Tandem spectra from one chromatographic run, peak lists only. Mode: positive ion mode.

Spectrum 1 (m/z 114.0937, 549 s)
picco 96.097: 270 | picco 110.292: 54 | picco 114.092: 999

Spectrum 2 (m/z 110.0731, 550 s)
picco 109.077: 999 | picco 110.070: 169 | picco 110.566: 55

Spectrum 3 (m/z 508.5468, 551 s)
picco 98.985: 70 | picco 254.284: 68 | picco 256.818: 48 | picco 283.836: 79 | picco 284.294: 49 | picco 298.342: 101 | picco 321.092: 55 | picco 351.146: 62 | picco 421.220: 73 | picco 422.220: 55 | picco 449.367: 51 | picco 469.321: 48 | picco 506.574: 48 | picco 508.546: 999

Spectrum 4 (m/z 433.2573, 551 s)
picco 150.134: 104 | picco 178.991: 132 | picco 183.067: 133 | picco 206.137: 104 | picco 228.121: 999 | picco 231.102: 124 | picco 239.242: 80 | picco 276.075: 106 | picco 281.149: 116 | picco 288.158: 188 | picco 319.092: 109 | picco 392.949: 103 | picco 415.347: 85 | picco 431.398: 117

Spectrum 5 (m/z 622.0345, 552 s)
picco 191.131: 50 | picco 227.205: 66 | picco 227.941: 55 | picco 229.208: 59 | picco 229.959: 49 | picco 288.072: 73 | picco 323.993: 62 | picco 331.949: 60 | picco 393.971: 78 | picco 476.000: 67 | picco 558.002: 59 | picco 605.635: 55 | picco 620.423: 62 | picco 622.028: 999

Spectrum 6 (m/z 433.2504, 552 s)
picco 98.986: 98 | picco 127.144: 257 | picco 150.108: 244 | picco 151.894: 41 | picco 179.121: 43 | picco 222.116: 152 | picco 228.120: 999 | picco 238.068: 175 | picco 265.139: 191 | picco 269.111: 171 | picco 375.251: 125 | picco 377.010: 52 | picco 417.197: 182

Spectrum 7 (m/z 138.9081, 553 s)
picco 80.950: 999

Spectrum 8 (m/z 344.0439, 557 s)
picco 209.095: 149 | picco 228.119: 999 | picco 229.126: 367 | picco 233.898: 211 | picco 300.282: 128 | picco 329.169: 186 | picco 342.272: 112

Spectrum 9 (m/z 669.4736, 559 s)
picco 115.122: 304 | picco 173.157: 999 | picco 202.156: 298 | picco 228.117: 366 | picco 243.167: 323 | picco 243.190: 272 | picco 289.233: 348 | picco 369.260: 272 | picco 427.299: 266 | picco 658.982: 250 | picco 659.968: 250 | picco 667.015: 395 | picco 667.445: 263 | picco 667.510: 385

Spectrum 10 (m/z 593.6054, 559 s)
picco 115.091: 65 | picco 133.086: 98 | picco 228.127: 123 | picco 309.324: 188 | picco 310.310: 836 | picco 311.315: 130 | picco 327.337: 294 | picco 338.363: 70 | picco 351.033: 67 | picco 464.061: 71 | picco 510.942: 74 | picco 590.414: 170 | picco 591.295: 76 | picco 593.597: 999

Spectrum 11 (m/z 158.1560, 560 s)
picco 108.108: 234 | picco 140.143: 999

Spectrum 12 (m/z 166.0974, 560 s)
picco 100.981: 47 | picco 124.086: 200 | picco 166.100: 999

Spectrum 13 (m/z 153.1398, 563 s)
picco 131.162: 41 | picco 153.139: 999

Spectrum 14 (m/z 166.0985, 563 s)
picco 80.953: 264 | picco 123.091: 176 | picco 149.069: 588 | picco 149.087: 698 | picco 166.096: 999

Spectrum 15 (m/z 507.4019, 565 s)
picco 188.874: 202 | picco 212.158: 171 | picco 233.037: 199 | picco 265.207: 162 | picco 270.308: 202 | picco 290.175: 120 | picco 337.035: 84 | picco 355.141: 132 | picco 391.877: 187 | picco 428.087: 141 | picco 447.394: 208 | picco 505.260: 153 | picco 505.352: 208 | picco 507.395: 999

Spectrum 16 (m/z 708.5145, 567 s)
picco 115.075: 228 | picco 228.112: 219 | picco 327.078: 213 | picco 383.136: 660 | picco 439.199: 999 | picco 440.193: 205 | picco 495.258: 752 | picco 496.263: 339 | picco 551.321: 492 | picco 607.387: 573 | picco 608.387: 394 | picco 663.444: 769 | picco 669.458: 262 | picco 706.141: 275

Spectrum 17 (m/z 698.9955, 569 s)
picco 99.081: 24 | picco 115.113: 42 | picco 228.123: 40 | picco 231.177: 20 | picco 233.178: 20 | picco 251.176: 24 | picco 270.179: 20 | picco 307.246: 24 | picco 355.041: 23 | picco 561.360: 22 | picco 655.820: 20 | picco 667.797: 21 | picco 696.513: 41 | picco 698.987: 999

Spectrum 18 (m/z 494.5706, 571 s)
picco 185.049: 137 | picco 196.867: 186 | picco 228.128: 155 | picco 286.081: 127 | picco 316.798: 137 | picco 321.206: 177 | picco 325.168: 127 | picco 334.111: 113 | picco 370.196: 172 | picco 425.101: 151 | picco 433.365: 155 | picco 434.334: 132 | picco 492.392: 122 | picco 494.569: 999

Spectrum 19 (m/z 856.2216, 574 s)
picco 218.144: 393 | picco 267.002: 403 | picco 293.853: 291 | picco 343.015: 244 | picco 347.293: 291 | picco 355.065: 396 | picco 371.103: 525 | picco 373.115: 251 | picco 385.020: 281 | picco 504.137: 345 | picco 505.100: 240 | picco 785.551: 308 | picco 819.057: 311 | picco 856.222: 999

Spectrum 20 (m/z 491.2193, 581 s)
picco 98.987: 192 | picco 107.966: 152 | picco 228.122: 999 | picco 239.214: 206 | picco 266.201: 122 | picco 279.100: 130 | picco 286.090: 310 | picco 288.088: 186 | picco 297.286: 182 | picco 306.224: 128 | picco 325.092: 138 | picco 433.334: 132 | picco 476.021: 148 | picco 489.306: 150

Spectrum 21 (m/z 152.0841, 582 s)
picco 93.050: 988 | picco 109.103: 999

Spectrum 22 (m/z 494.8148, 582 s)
picco 197.966: 296 | picco 209.218: 412 | picco 228.120: 840 | picco 251.281: 338 | picco 270.317: 999 | picco 274.796: 259 | picco 288.076: 428 | picco 289.080: 518 | picco 289.137: 343 | picco 319.793: 359 | picco 379.145: 418 | picco 446.981: 275 | picco 449.212: 328 | picco 453.402: 381

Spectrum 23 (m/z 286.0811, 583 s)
picco 80.947: 63 | picco 121.107: 112 | picco 176.084: 90 | picco 228.123: 999 | picco 229.113: 97 | picco 284.280: 138

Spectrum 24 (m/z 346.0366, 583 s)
picco 95.087: 250 | picco 201.067: 281 | picco 228.123: 999 | picco 229.093: 203 | picco 229.118: 480 | picco 249.181: 273 | picco 283.090: 250 | picco 303.230: 191 | picco 344.300: 199

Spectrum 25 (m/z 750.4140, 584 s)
picco 331.143: 46 | picco 471.158: 58 | picco 653.310: 67 | picco 693.345: 134 | picco 694.353: 103 | picco 695.350: 112 | picco 709.382: 999 | picco 710.387: 477 | picco 711.381: 358 | picco 712.378: 119 | picco 750.405: 382

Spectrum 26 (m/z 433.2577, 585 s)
picco 228.121: 999 | picco 229.119: 211 | picco 241.217: 252 | picco 260.058: 49 | picco 311.034: 184 | picco 337.178: 49 | picco 355.276: 171 | picco 393.202: 152 | picco 431.253: 152

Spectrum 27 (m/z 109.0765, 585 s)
picco 109.075: 999

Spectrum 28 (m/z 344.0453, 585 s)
picco 80.955: 196 | picco 113.867: 57 | picco 203.069: 349 | picco 216.001: 54 | picco 227.814: 69 | picco 228.025: 111 | picco 228.125: 999 | picco 228.259: 81 | picco 228.990: 60 | picco 242.048: 256 | picco 327.202: 196

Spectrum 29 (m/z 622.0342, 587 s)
picco 198.859: 97 | picco 228.116: 103 | picco 252.931: 97 | picco 255.093: 97 | picco 257.898: 94 | picco 331.954: 249 | picco 338.111: 111 | picco 415.707: 111 | picco 544.455: 106 | picco 558.014: 124 | picco 561.121: 101 | picco 564.637: 121 | picco 619.421: 96 | picco 622.027: 999

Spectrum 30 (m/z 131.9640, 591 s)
picco 121.965: 604 | picco 131.962: 999

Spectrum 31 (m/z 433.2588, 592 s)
picco 107.964: 132 | picco 171.037: 79 | picco 210.974: 117 | picco 213.136: 73 | picco 228.121: 999 | picco 313.035: 121 | picco 315.188: 58 | picco 398.060: 64 | picco 413.279: 87

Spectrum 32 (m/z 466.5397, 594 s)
picco 80.946: 56 | picco 205.004: 25 | picco 214.058: 131 | picco 248.055: 98 | picco 256.825: 80 | picco 267.971: 21 | picco 322.169: 44 | picco 353.039: 24 | picco 360.030: 73 | picco 372.188: 58 | picco 379.299: 96 | picco 464.521: 122 | picco 466.537: 999

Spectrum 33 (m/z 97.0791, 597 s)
picco 97.078: 999 | picco 97.093: 227

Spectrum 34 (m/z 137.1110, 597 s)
picco 120.054: 119 | picco 137.108: 999

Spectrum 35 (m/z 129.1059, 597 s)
picco 128.087: 180 | picco 129.103: 999

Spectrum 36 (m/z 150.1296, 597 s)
picco 82.947: 84 | picco 94.083: 17 | picco 123.964: 43 | picco 130.942: 50 | picco 133.074: 37 | picco 150.128: 999

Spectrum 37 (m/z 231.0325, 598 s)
picco 130.964: 47 | picco 131.972: 53 | picco 148.979: 330 | picco 150.980: 55 | picco 158.972: 193 | picco 171.994: 999 | picco 172.992: 79 | picco 173.994: 150 | picco 181.003: 86 | picco 190.008: 57 | picco 191.147: 41 | picco 204.019: 60 | picco 231.029: 307

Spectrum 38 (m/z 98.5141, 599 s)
picco 74.939: 212 | picco 78.000: 742 | picco 79.003: 488 | picco 82.997: 133 | picco 83.997: 467 | picco 86.010: 208 | picco 87.006: 999 | picco 87.964: 189 | picco 88.003: 184 | picco 88.890: 121 | picco 89.008: 469 | picco 90.011: 145 | picco 96.015: 476

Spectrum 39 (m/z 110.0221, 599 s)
picco 77.998: 43 | picco 78.997: 19 | picco 86.006: 12 | picco 87.003: 98 | picco 88.002: 25 | picco 90.006: 36 | picco 90.033: 13 | picco 90.983: 11 | picco 95.959: 14 | picco 98.013: 140 | picco 99.012: 188 | picco 99.947: 47 | picco 100.012: 18 | picco 110.019: 999

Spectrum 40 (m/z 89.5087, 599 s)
picco 78.000: 158 | picco 82.997: 81 | picco 86.010: 50 | picco 87.005: 999 | picco 88.005: 238

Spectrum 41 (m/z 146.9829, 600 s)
picco 105.953: 156 | picco 116.950: 136 | picco 116.966: 135 | picco 118.964: 138 | picco 119.980: 271 | picco 123.966: 999 | picco 127.965: 153 | picco 128.960: 181 | picco 129.970: 182 | picco 133.972: 184 | picco 139.962: 141 | picco 141.960: 216 | picco 143.992: 179 | picco 146.980: 803

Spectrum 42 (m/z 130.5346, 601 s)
picco 86.017: 490 | picco 88.983: 320 | picco 90.906: 189 | picco 102.013: 243 | picco 108.025: 414 | picco 108.957: 234 | picco 110.020: 617 | picco 111.020: 423 | picco 111.965: 400 | picco 113.061: 292 | picco 113.964: 999 | picco 119.013: 356 | picco 119.978: 391 | picco 124.964: 288

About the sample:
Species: Homo sapiens
MS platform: maXis
Study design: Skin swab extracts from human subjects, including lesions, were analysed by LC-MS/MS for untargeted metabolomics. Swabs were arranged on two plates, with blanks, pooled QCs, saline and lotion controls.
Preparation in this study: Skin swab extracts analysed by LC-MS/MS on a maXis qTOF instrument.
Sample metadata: material: skin swab extract
Project: skin swabs
